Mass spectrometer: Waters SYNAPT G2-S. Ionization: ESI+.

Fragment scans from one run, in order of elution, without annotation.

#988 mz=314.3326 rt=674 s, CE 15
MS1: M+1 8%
314.3320 100
85.0834 20
288.7856 17
116.0576 17
287.7098 13
312.3314 12
128.1068 12
73.0459 8
260.1417 7
117.1106 7
256.2042 7
179.8629 6
310.9291 6
275.0694 5
283.7985 5
244.9629 5
65.0387 5
117.0472 5
274.2117 5

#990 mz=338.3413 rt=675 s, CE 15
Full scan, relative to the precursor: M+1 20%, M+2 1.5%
338.3391 100
233.0982 67
258.1985 39
322.8265 39
313.0713 33
186.2233 22
196.0155 22

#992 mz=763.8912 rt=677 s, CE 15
733.6314 100
754.1081 92
725.2203 85
737.9707 77
695.8741 76
83.0453 72
711.2510 70
554.9941 69
230.1551 68
749.8785 67
678.4612 66
537.3301 66
703.6650 66
718.2777 66
740.9739 66
761.7009 66
103.0767 62
757.3749 61
753.3474 60
733.9474 59
754.2925 57
757.6157 57
94.9284 55
675.8110 55
465.7334 54
499.7512 54
750.8690 54
88.9327 53

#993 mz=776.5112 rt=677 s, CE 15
768.9945 100
776.5146 55
753.1347 54
741.8325 52
707.0141 51
752.6788 50
569.8427 48
761.4849 46
752.3824 46
765.7150 40
765.0920 39
611.7787 37
716.9991 36
737.5853 36
573.1187 36
682.4519 36
387.2402 35
671.2505 34
764.8273 33
768.8228 33
763.1218 32
762.4633 31
563.0035 30
761.7534 30
616.6027 29
303.8854 29
695.4363 29
756.4752 29

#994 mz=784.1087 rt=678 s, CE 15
184.0723 100
768.4948 9
774.7479 9
534.3275 9
86.0963 8
784.1158 8
770.1360 8
766.9914 8
440.9325 7
560.0864 6
608.1317 6
770.7561 6
753.3455 6
756.4519 6
763.1540 6
489.3238 6
659.7322 5
683.9304 5
752.6461 5
781.7226 5
199.0941 5
723.4440 5
686.0328 5
645.9188 5
728.8826 5
624.6534 5
414.2453 4
311.7463 4

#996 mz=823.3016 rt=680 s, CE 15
803.0279 100
823.3121 99
753.4761 75
764.4705 62
804.6320 59
741.8735 52
626.7814 52
802.1976 50
815.9369 46
817.0040 46
458.2747 44
503.8114 44
712.0399 42
769.8536 42
789.9874 42
812.1816 42
805.9626 41
622.1106 40
767.4591 37
763.9687 36
528.6608 36
697.4349 35
812.5179 35
89.0626 34
561.6245 34
631.7151 34
811.8781 34
767.2952 33

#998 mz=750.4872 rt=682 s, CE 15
750.4819 100
584.0305 89
514.7974 49
581.3525 41
55.0313 35
731.4045 33
680.6031 32
742.1509 32
483.0576 31
747.8368 31
510.2323 31
606.2273 31
738.3479 29
564.5579 28
739.7566 28
585.3376 28
613.6321 28
748.9196 27
230.8186 26
736.9626 26
717.9499 25
720.6383 25
469.8692 24
734.2162 24
618.6196 24
740.7733 24
82.9133 24
451.2890 24

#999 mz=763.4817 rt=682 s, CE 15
724.4348 100
724.5564 98
763.4828 91
635.1866 90
592.7532 81
626.1509 80
737.8083 76
753.2686 75
581.6876 65
498.1122 64
733.0690 64
735.5922 64
678.4182 63
585.0995 59
617.0357 56
684.6137 56
750.8053 56
761.5696 56
694.9241 54
557.0910 53
714.4586 53
752.9578 53
142.9339 52
686.2713 52
704.1171 52
663.3471 50
621.3725 49
650.0914 49

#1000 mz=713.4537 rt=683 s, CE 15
679.6221 100
539.0032 91
699.8381 79
692.2235 75
692.8061 72
479.3132 68
702.1177 68
569.6116 67
697.4571 67
703.2263 67
688.7692 64
704.6211 62
668.8972 57
59.0502 55
339.7831 55
357.2265 55
625.8906 54
690.7203 53
682.8400 52
317.2032 51
61.9764 50
89.0601 49
686.2665 49
657.4102 48
439.2589 46
650.6505 46
411.2508 44
554.0086 42

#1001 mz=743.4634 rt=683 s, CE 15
743.4670 100
184.0730 89
675.1510 86
530.0643 82
617.3700 69
672.9147 69
717.8408 66
731.6084 64
622.0361 57
665.6088 53
695.4263 53
724.2628 53
454.2505 48
427.2640 45
590.3870 45
629.7325 45
526.8416 44
439.2930 43
621.3928 43
631.7420 42
635.4269 41
727.6977 41
593.3461 39
712.8782 39
686.4393 38
739.9553 38
444.0150 37
714.4612 37

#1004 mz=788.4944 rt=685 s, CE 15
788.4957 100
184.0729 98
788.4836 82
533.3257 46
781.1237 46
617.5489 45
360.2040 41
736.8434 41
760.9746 41
758.8732 41
762.8127 41
278.0570 41
748.8266 39
272.0507 38
603.3833 37
763.2534 34
86.0959 34
717.8432 33
738.4365 33
330.6846 32
764.7776 32
439.9469 32
511.3702 32
702.4421 32
588.9755 31
641.4094 31
779.7722 30
620.2955 30

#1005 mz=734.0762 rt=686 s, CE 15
607.3484 100
620.3715 99
542.9473 97
719.8154 78
608.3667 77
718.5282 75
714.8931 74
510.6032 73
705.4867 73
394.1413 70
449.9561 69
602.8682 69
664.0752 58
562.3272 57
137.1678 56
519.9854 55
519.3311 54
488.8251 54
656.9059 53
695.4086 52
537.5195 51
713.3047 51
448.2627 50
489.3074 50
372.1117 49
468.2861 49
547.6768 48
698.1218 48

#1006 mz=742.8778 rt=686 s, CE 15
184.0738 100
734.4191 100
729.4626 92
736.1833 90
213.1088 83
721.6108 83
731.1768 79
147.1029 77
691.1716 74
730.6519 69
734.1174 69
729.2700 65
263.1633 63
521.1035 59
679.4235 58
725.6798 57
731.6141 56
445.7895 55
557.0547 55
617.7051 55
576.8700 53
445.2739 52
680.6827 52
185.0732 50
359.2058 50
510.3236 49
739.4828 48
423.2561 47

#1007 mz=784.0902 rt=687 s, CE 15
184.0743 100
782.2966 16
774.4643 15
772.6584 14
608.8607 13
765.7072 13
776.1552 12
620.3892 12
781.9848 11
660.6672 11
670.2514 10
577.8736 10
86.0949 10
625.3808 9
733.9631 9
782.5042 9
60.0813 9
723.1262 8
627.7175 8
747.4412 8
518.8265 8
664.8063 8
769.8952 8
191.1309 8
758.3917 7
614.3630 7
759.9514 7
185.0765 7

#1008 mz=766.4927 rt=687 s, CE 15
766.4919 100
757.4711 36
753.0768 35
500.8041 34
588.7722 34
759.0684 33
703.7793 33
184.0749 30
89.0588 27
743.2088 26
604.0684 25
762.6427 25
571.3361 25
732.4568 24
757.7834 24
505.5505 24
590.3598 22
688.0660 22
740.9604 21
603.9667 20
677.2592 19
627.5399 17
570.3555 17
710.9351 17
660.1371 17
68.0770 16
737.4601 16
504.3082 16

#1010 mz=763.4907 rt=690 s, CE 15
763.4826 100
722.5687 63
571.1535 55
757.8035 53
763.4919 51
496.8115 47
681.0676 45
720.2912 44
749.4842 44
398.2384 42
745.2416 40
600.3890 39
295.0690 38
729.9666 35
761.9899 35
511.0038 35
562.8531 33
760.2534 33
553.3480 33
688.4441 33
643.4362 32
653.9103 32
745.0018 32
740.3373 30
566.6928 30
409.2755 29
281.1087 29
643.4079 29

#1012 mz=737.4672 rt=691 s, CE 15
737.4641 100
676.4634 38
623.3778 37
690.6761 34
548.6796 29
706.4319 25
625.3818 25
729.4410 25
706.3696 24
283.2677 24
491.3187 22
538.6766 22
733.2595 21
646.4067 20
630.4002 20
592.3614 18
561.3561 18
533.3460 18
615.3721 18
659.9179 18
708.4749 18
547.3365 18
709.6356 18
725.8541 17
570.3694 17
696.2875 17
698.0754 16
720.6535 15

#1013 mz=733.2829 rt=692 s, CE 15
712.2078 100
648.4050 73
596.3849 68
666.5334 68
523.5620 67
259.1564 60
700.7728 56
614.3810 55
702.0908 52
327.2109 51
616.6470 51
711.6207 51
717.4669 48
430.7798 44
674.7578 44
626.0635 43
317.1773 42
439.8741 42
472.0410 42
691.4499 42
713.8926 42
403.2445 41
618.4224 41
472.4801 40
705.4395 40
177.1114 40
355.2388 40
720.2175 39

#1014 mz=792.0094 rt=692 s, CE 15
616.7641 100
603.1325 71
663.6225 62
779.6616 62
184.0747 61
737.9597 52
589.5159 52
753.4673 47
668.0359 45
563.8478 43
628.3777 42
523.0714 39
665.4098 39
784.6520 38
416.2703 38
781.1914 38
707.7936 36
611.4914 36
735.5071 36
546.9028 34
621.0452 34
729.0549 34
616.3641 34
713.6959 33
509.5652 32
473.9459 32
487.2949 30
402.2535 30

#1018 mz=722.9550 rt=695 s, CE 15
556.8391 100
685.4427 87
666.4774 54
719.1186 54
663.7640 51
709.4310 50
683.9263 50
577.4743 49
661.6509 47
689.7601 44
568.0190 43
507.5656 40
707.4554 40
243.1210 40
644.4022 39
683.6791 39
697.2251 36
685.4251 33
448.2565 32
650.4128 32
481.8120 32
567.1018 32
415.7782 31
417.0045 31
616.3880 31
287.1243 30
655.0876 30
663.6788 30

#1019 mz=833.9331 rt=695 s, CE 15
184.0738 100
649.5146 22
650.5283 18
647.1644 9
652.6034 8
86.0938 8
86.0975 8
773.5172 8
773.8856 7
808.1541 7
480.2924 7
768.5601 6
773.4974 6
510.3192 6
150.0739 5
651.5207 5
534.3582 5
831.7426 5
650.5031 5
67.0994 5
102.8881 5
775.4115 5
342.3055 4
509.8331 4
311.1904 4
570.9449 4
775.5040 4
817.3916 4

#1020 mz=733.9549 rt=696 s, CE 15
548.7360 100
522.8629 87
568.6949 83
516.1266 79
708.1976 72
680.7579 68
668.4236 67
603.0404 65
523.3139 63
720.2386 61
723.4561 60
213.1092 58
641.9766 56
728.9727 56
577.3701 50
587.7520 50
89.0589 49
345.8311 47
423.4609 47
417.2566 46
629.9955 46
474.8165 45
505.3006 45
597.0229 45
626.3865 45
411.7267 44
506.5178 42
511.8112 42

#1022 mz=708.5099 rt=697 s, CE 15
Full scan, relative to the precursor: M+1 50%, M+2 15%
495.2650 100
663.4528 60
551.3275 58
607.3898 58
439.2032 56
496.2680 32
664.4518 29
608.3926 27
383.1397 21
440.2059 12
665.4584 11
552.3266 11
552.3376 10
327.0786 10
497.2752 7
708.5034 5
609.3888 4
664.4703 4
665.4703 4
552.5166 3
441.2088 3
384.1474 2
708.5201 2
616.8851 2
384.1383 2

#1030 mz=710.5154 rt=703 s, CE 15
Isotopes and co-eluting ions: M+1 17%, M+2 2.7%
496.2682 100
664.4551 93
552.3300 67
608.3933 66
495.2646 43
440.2064 39
439.2027 27
665.4551 24
497.2713 23
609.3951 19
607.3943 19
551.3279 17
383.1411 16
384.1420 14
553.3326 13
441.2081 11
327.0796 10
666.4623 7
663.4583 6
328.0829 5
710.5170 4
385.1474 4
498.2715 3
610.3898 3
553.3593 2

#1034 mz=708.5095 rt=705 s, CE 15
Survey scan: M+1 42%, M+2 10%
495.2646 100
663.4516 67
551.3268 54
607.3900 50
439.2018 46
664.4540 33
496.2683 31
608.3928 22
552.3297 19
383.1391 18
440.2053 12
708.5101 11
327.0772 11
665.4600 8
384.1422 5
497.2707 5
609.3968 4
553.3339 3

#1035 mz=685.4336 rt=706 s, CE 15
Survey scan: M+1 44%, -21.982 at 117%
685.4330 100

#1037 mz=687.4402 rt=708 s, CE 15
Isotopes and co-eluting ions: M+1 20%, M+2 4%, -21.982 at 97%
687.4396 100
499.3185 4
617.8805 3
540.6575 3
659.9026 2
140.0797 2
445.7679 2
559.6736 2
432.9074 2
571.1816 2
604.2094 2
626.0434 2
543.8306 2
654.4185 2
495.9878 2
652.4550 2
247.0894 2
388.9146 2
533.1202 1
630.6418 1
444.4100 1
535.3416 1
580.7029 1
440.7451 1
617.5594 1
621.0769 1
666.8139 1
617.7775 1

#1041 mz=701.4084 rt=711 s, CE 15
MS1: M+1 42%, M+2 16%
701.4086 100
495.2646 3
635.5998 3
602.3727 3
548.0954 3
184.0704 3
523.6612 3
543.9998 3
668.4339 3
695.7640 3
551.3257 2
584.7123 2
672.6726 2
663.4525 2
637.3533 2
496.7979 2
439.2006 2
133.0853 2
607.3823 2
686.6104 2
689.7750 2
373.2144 2
587.8668 2
643.9141 2
645.3665 1
513.7360 1
625.0593 1
148.0244 1

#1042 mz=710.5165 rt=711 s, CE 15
664.4559 100
496.2684 95
608.3940 72
552.3297 54
665.4567 40
440.2062 38
439.2016 33
495.2656 27
497.2704 25
553.3361 15
551.3304 15
383.1373 13
495.2554 12
384.1408 12
441.2084 11
609.3950 10
327.0791 9
607.3890 8
663.4634 6
609.4065 5
609.3848 5
607.4020 5
710.5121 5
328.0757 5
666.4673 5
554.3350 4
610.4043 4
663.4471 4

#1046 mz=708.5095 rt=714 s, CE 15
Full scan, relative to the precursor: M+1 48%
495.2644 100
607.3904 58
663.4506 55
551.3277 49
664.4553 43
439.2025 42
496.2675 34
552.3307 23
383.1384 23
608.3918 19
440.2044 12
327.0764 10
665.4633 8
708.5117 7
497.2701 7
608.4033 6
609.3909 4
384.1420 3
665.4520 3
553.3314 3
327.0843 3
328.0792 2

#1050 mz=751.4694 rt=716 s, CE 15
751.4766 100
184.0750 77
577.3677 74
684.2147 68
667.3722 65
589.5679 63
738.2621 55
744.4540 55
724.4495 54
712.8040 53
665.7552 48
597.6854 42
418.2547 41
159.1362 39
452.2791 39
737.6625 38
333.0338 37
451.7239 37
568.3518 37
726.1329 37
92.0576 36
733.1167 36
695.4513 35
191.1270 34
489.8032 33
602.0369 33
670.7300 33
739.8138 32

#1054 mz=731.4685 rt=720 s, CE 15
687.1584 100
679.4346 96
417.5086 95
731.4697 91
654.1713 86
719.4372 85
535.3452 77
723.9651 77
520.3744 74
686.4199 72
184.0739 70
553.0867 69
603.0287 69
327.8343 66
668.9174 62
352.1971 59
729.5649 56
629.3799 55
558.0150 54
484.9685 53
376.0231 51
716.0561 50
213.1122 48
89.0575 47
626.2399 47
625.0817 46
728.1103 46
630.9495 44

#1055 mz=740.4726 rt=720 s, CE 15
652.8231 100
522.9213 65
630.3575 60
730.6862 58
363.1692 52
305.1863 50
645.6116 50
365.7195 49
597.9760 41
695.1102 40
578.0128 39
519.3134 38
285.1660 38
692.1548 37
398.3413 35
636.6696 35
669.0994 34
513.9996 34
737.5041 32
740.4822 30
423.7634 29
610.0585 29
429.2819 28
711.4347 28
601.8812 27
617.0380 27
504.8039 25
401.4250 25

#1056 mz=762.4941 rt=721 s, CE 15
184.0734 100
749.6777 90
544.0121 44
724.2513 37
760.0474 37
678.4064 36
679.2153 33
741.7161 33
753.4822 33
682.4200 32
429.2874 32
603.7106 30
649.4187 30
185.0711 28
703.8923 28
612.0616 27
504.3130 26
748.9832 24
489.9725 23
717.4425 23
599.6102 22
481.4001 22
133.0832 21
534.3528 21
707.4595 21
740.1058 21
552.6792 20
272.1619 19

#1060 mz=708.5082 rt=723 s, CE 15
495.2648 100
663.4509 77
551.3281 71
607.3936 54
439.2025 52
664.4553 38
496.2711 28
552.3270 28
663.4380 26
383.1360 25
551.3124 24
607.3848 19
383.1454 17
496.2612 16
328.0815 14
384.1428 12
440.2065 11
647.3897 11
199.0923 11
581.8663 10
497.2761 10
574.8571 10
609.3854 10
708.5140 10
553.3379 10
470.4014 10
460.7790 9
440.1950 9

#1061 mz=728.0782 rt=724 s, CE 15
686.4396 100
486.5541 76
587.5493 55
685.4410 47
481.2963 45
726.2218 45
614.3237 44
404.7487 41
560.4809 40
227.2006 39
631.1505 37
473.2997 33
685.4298 33
530.0820 31
725.8725 31
411.9068 30
722.9208 30
423.2350 29
726.4840 28
547.8440 27
715.0876 26
603.3630 25
276.1688 25
503.8174 25
511.7357 24
522.3128 24
542.0579 23
680.0969 23

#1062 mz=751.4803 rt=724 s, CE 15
403.2505 100
483.3081 77
542.3329 69
692.4117 67
215.1447 65
378.1039 63
717.2715 59
517.9898 55
741.8140 54
418.2501 52
621.7120 48
400.2627 47
700.4566 45
243.1223 45
672.0718 45
293.1996 43
697.4559 43
409.7748 42
591.3698 42
665.4171 42
597.2786 41
517.3406 40
692.4568 40
241.1388 39
749.6716 37
362.7680 36
475.2391 36
708.1500 36

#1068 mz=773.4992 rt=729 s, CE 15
184.0734 100
773.5106 24
86.0959 21
649.5090 19
169.0869 16
763.4677 13
577.6006 13
771.1501 11
383.7441 11
583.1964 10
773.4900 8
103.0753 8
723.1240 8
650.5074 7
759.0958 7
600.5066 7
635.3515 7
627.5576 7
762.1428 7
614.2457 7
124.9992 6
613.3789 6
724.1608 6
529.3278 6
544.6667 6
551.3395 6
690.8158 6
246.1290 6

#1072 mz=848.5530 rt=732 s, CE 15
848.5519 100
782.5635 42
789.4807 31
790.4824 18
844.5433 11
791.4834 9
783.5564 9
783.5800 9
776.0948 8
723.4945 8
819.7289 6
831.0330 6
184.0759 6
791.4968 6
724.4977 5
460.9682 5
491.7014 5
467.2442 5
599.5010 4
576.8805 4
464.9085 4
835.5233 4
790.5090 4
835.8054 4
627.5338 4
636.9608 4
844.7526 4
326.3045 4

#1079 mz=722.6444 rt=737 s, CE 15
588.9483 100
446.4871 76
708.1998 71
575.3751 64
421.2519 64
599.5036 59
711.2628 59
577.5048 58
671.9188 53
714.9496 53
639.3879 51
600.5024 49
571.3343 46
547.8350 45
135.1171 42
416.2680 39
543.0067 39
694.4708 39
708.4848 35
666.9117 34
636.3822 32
359.2000 31
704.7673 31
664.4133 30
685.4258 30
565.5990 29
598.9942 29
608.3668 29

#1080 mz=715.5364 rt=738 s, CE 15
715.5458 100
644.7349 49
576.6064 42
402.3755 39
640.5308 34
568.8622 33
590.5643 32
579.3307 29
628.6436 28
582.8950 27
518.3386 25
89.0577 24
437.2604 24
634.9161 24
345.1634 22
367.7202 20
448.2699 19
598.3318 18
606.8831 18
369.8892 18
418.2447 18
417.2452 17
548.8324 17
553.8598 17
650.8921 17
695.4448 16
129.0733 15
403.8808 15

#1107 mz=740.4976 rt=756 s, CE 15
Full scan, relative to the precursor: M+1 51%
363.1742 100
475.3008 98
307.1096 68
364.1733 61
601.0554 51
705.7820 50
184.0757 48
639.1693 45
352.2222 43
393.2522 43
681.4143 42
475.2924 42
566.1391 38
447.2589 31
704.9468 31
424.2557 30
632.7247 30
731.9532 30
420.2393 29
415.1406 29
650.4067 29
89.0591 27
707.4532 27
513.0720 26
683.4967 26
425.6558 24
619.4683 23
252.0513 21

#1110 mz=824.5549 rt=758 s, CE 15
824.5463 100
765.4805 80
824.5660 59
766.4811 27
767.4846 23
768.4861 9
162.9569 9
802.5298 8
641.4861 8
416.9196 7
683.7197 7
600.5087 7
768.4577 7
807.5848 6
599.3395 5
816.1848 5
364.2346 5
604.5352 5
642.7025 4
672.9308 4
577.0226 4
805.4846 4
288.3534 4
642.5054 4
694.5971 4
404.2320 4
461.2821 4
498.9928 4

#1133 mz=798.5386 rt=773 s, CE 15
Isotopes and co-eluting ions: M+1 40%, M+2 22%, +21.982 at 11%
798.5419 100
739.4556 38
739.4785 30
184.0729 19
740.4775 15
740.4546 14
741.4868 9
635.4153 6
741.4512 5
739.6738 5
772.3580 5
462.9571 5
713.6249 4
615.4812 4
795.8474 4
185.0748 4
508.4194 4
645.3500 4
723.5885 4
742.4854 3
645.5850 3
613.3872 3
682.1844 3
606.3663 3
193.1328 3
638.4005 3
537.0568 3
590.1671 3

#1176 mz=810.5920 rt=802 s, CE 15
184.0737 100
810.5918 70
626.5214 25
627.5251 23
750.5181 22
751.5180 15
750.5037 14
86.0972 13
626.5092 13
146.9824 11
625.5164 11
124.9997 9
604.5413 8
753.4787 8
185.0770 8
808.5826 6
628.5273 6
605.5420 5
604.5240 4
752.5262 3
802.0724 3
603.5305 3
749.5038 3
800.9230 3
749.5187 2
803.6192 2
764.1631 2
798.7114 2

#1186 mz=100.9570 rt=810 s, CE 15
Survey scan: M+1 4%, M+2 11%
65.9614 100
90.3741 56

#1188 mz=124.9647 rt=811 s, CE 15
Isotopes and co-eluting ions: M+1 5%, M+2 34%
125.1068 100

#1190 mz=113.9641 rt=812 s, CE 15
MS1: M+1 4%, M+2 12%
79.0357 100
80.9660 80
97.8741 58
77.9648 54
86.0631 48
70.9090 37
53.9817 20
56.9800 14
93.9299 12
64.0443 12
56.9652 12
78.0308 12
76.0756 10
100.8752 10
63.0905 9
108.8932 9

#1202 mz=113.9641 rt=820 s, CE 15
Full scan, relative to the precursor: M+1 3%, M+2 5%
95.0338 100
112.0832 61
108.1126 57
105.9447 53
53.0401 50
60.0458 47
64.0155 27

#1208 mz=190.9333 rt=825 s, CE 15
132.9028 100
107.0519 79
174.0600 56
111.8947 49
149.9047 46
116.9784 46
64.0146 44
107.9593 43
93.9733 42
114.0881 39
130.9075 39
103.9022 36
129.9787 36
94.1169 33
99.9658 33
132.9074 32
54.9854 31
107.9071 30
146.9575 30
70.9439 28
92.9006 28
177.2289 27
56.9708 25
96.9626 25
84.9379 23
67.9169 22
124.0677 22
134.9025 22

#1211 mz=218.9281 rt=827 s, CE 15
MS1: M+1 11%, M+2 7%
133.9106 100
204.0785 66
160.0883 64
190.9368 37
216.0802 37
128.0601 35
96.9638 34
120.9568 34
180.9785 33
217.0954 33
136.9318 31
202.0670 31
150.9128 29
178.9058 28
133.9053 27
190.0624 26
115.0534 25
158.9256 25
168.9257 24
191.8651 24
152.8625 20
137.9885 18
189.8718 18
209.8752 18
133.9150 18
